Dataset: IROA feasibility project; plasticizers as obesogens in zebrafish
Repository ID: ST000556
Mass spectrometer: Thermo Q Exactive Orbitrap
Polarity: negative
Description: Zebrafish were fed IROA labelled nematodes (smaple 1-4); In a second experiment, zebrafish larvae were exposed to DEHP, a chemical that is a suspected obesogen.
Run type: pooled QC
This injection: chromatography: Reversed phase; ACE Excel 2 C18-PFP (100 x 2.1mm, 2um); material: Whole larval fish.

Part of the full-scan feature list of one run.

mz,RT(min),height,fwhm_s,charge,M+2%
181.087,10.26,2.1e4,5,-,-
155.071,10.28,2.7e4,5,-,-
213.114,10.28,2.6e4,3,-,-
146.923,10.28,1.7e4,80,-,-
281.002,10.29,3.1e4,8,1,-
264.012,10.29,6.4e4,8,-,-
159.102,10.29,1.5e4,10,-,-
180.030,10.31,2.4e4,9,-,-
332.001,10.31,1.7e4,7,-,-
294.843,10.33,2.0e4,3,-,-
225.113,10.36,2.1e4,2,-,-
82.971,10.36,1.5e4,29,-,-
91.026,10.37,1.6e4,102,-,-
112.989,10.38,5.7e4,3,-,-
92.007,10.40,8.1e4,15,-,-
449.277,10.40,5.2e4,2,1,-
92.025,10.40,6.4e4,8,-,-
138.020,10.41,1.3e5,12,1,-
92.025,10.42,7.2e4,9,1,-
211.098,10.42,5.1e4,3,1,-
112.989,10.45,5.8e4,2,-,-
237.111,10.45,2.1e4,2,-,-
83.036,10.47,1.9e4,40,-,-
113.016,10.47,1.6e4,30,-,-
439.246,10.48,4.3e4,3,1,38
92.928,10.49,1.6e4,22,-,-
90.998,10.50,2.2e4,6,-,-
171.103,10.50,4.0e4,3,1,-
92.007,10.52,8.6e4,20,-,-
112.955,10.52,1.6e4,140,-,-
112.979,10.52,2.4e4,8,-,-
78.958,10.52,1.5e4,1,-,-
329.233,10.54,2.9e4,3,1,-
180.079,10.54,1.6e4,4,-,-
78.958,10.54,1.5e4,7,-,-
236.018,10.55,2.0e4,7,-,-
173.118,10.56,4.7e4,2,1,-
153.007,10.56,2.2e4,8,-,-
112.989,10.57,6.8e4,16,-,-
310.164,10.58,2.0e4,2,1,-
84.990,10.60,1.8e4,20,-,-
113.019,10.60,1.5e4,36,-,-
210.040,10.61,6.2e4,4,1,-
439.246,10.61,4.3e4,2,1,36
92.025,10.61,7.1e4,2,-,-
169.087,10.65,6.7e4,3,1,-
267.087,10.65,2.3e4,3,1,-
298.138,10.65,2.5e4,2,-,-
368.889,10.66,1.5e4,127,-,-
88.988,10.69,2.3e4,5,-,-
90.998,10.71,2.4e4,8,-,-
384.937,10.71,3.7e4,54,-,-
141.092,10.71,2.2e4,3,-,-
180.900,10.71,1.9e4,140,-,-
82.971,10.71,1.6e4,13,-,-
112.999,10.71,6.7e4,16,-,-
306.919,10.72,3.2e4,54,-,-
361.133,10.73,2.3e4,2,-,-
227.129,10.74,2.6e4,3,1,-
92.928,10.74,1.8e4,18,-,-
225.150,10.77,5.7e4,3,1,-
119.947,10.77,4.2e4,53,-,-
78.958,10.77,1.6e4,3,-,-
112.979,10.78,2.2e4,11,-,-
514.895,10.78,2.1e4,137,-,-
238.931,10.78,3.6e4,54,-,-
223.097,10.79,1.6e4,3,-,-
248.960,10.80,1.4e5,140,-,-
446.906,10.80,2.6e4,139,-,-
129.976,10.81,1.0e5,53,-,-
316.947,10.81,7.4e4,123,-,-
374.907,10.81,1.6e4,31,-,-
121.944,10.82,1.7e4,35,-,-
520.909,10.82,1.6e4,26,-,-
104.954,10.83,6.8e4,140,-,-
146.966,10.83,5.4e4,33,-,-
452.921,10.83,2.4e4,54,-,-
112.979,10.84,2.3e4,2,-,-
197.963,10.85,4.3e4,35,-,-
135.971,10.85,4.4e4,52,-,-
169.087,10.85,3.5e4,3,-,-
489.105,10.85,1.8e4,2,1,-
170.871,10.86,1.6e4,53,-,-
143.036,10.86,1.9e4,6,-,-
164.084,10.87,2.0e4,2,-,-
356.014,10.87,1.7e4,2,-,-
229.771,10.87,4.9e4,2,-,-
88.988,10.87,2.9e4,1,-,-
229.783,10.88,3.2e4,2,-,-
545.241,10.88,9.3e4,2,1,-
98.995,10.88,7.0e4,3,-,-
804.383,10.88,6.6e4,2,-,-
350.099,10.88,3.7e4,2,-,-
541.228,10.88,3.6e4,2,-,-
983.507,10.88,2.8e4,2,-,-
314.102,10.88,2.4e4,3,-,-
266.116,10.88,1.4e5,2,-,-
730.383,10.88,5.9e4,2,1,-
268.114,10.88,4.6e4,2,-,-
130.087,10.88,1.5e4,2,-,-
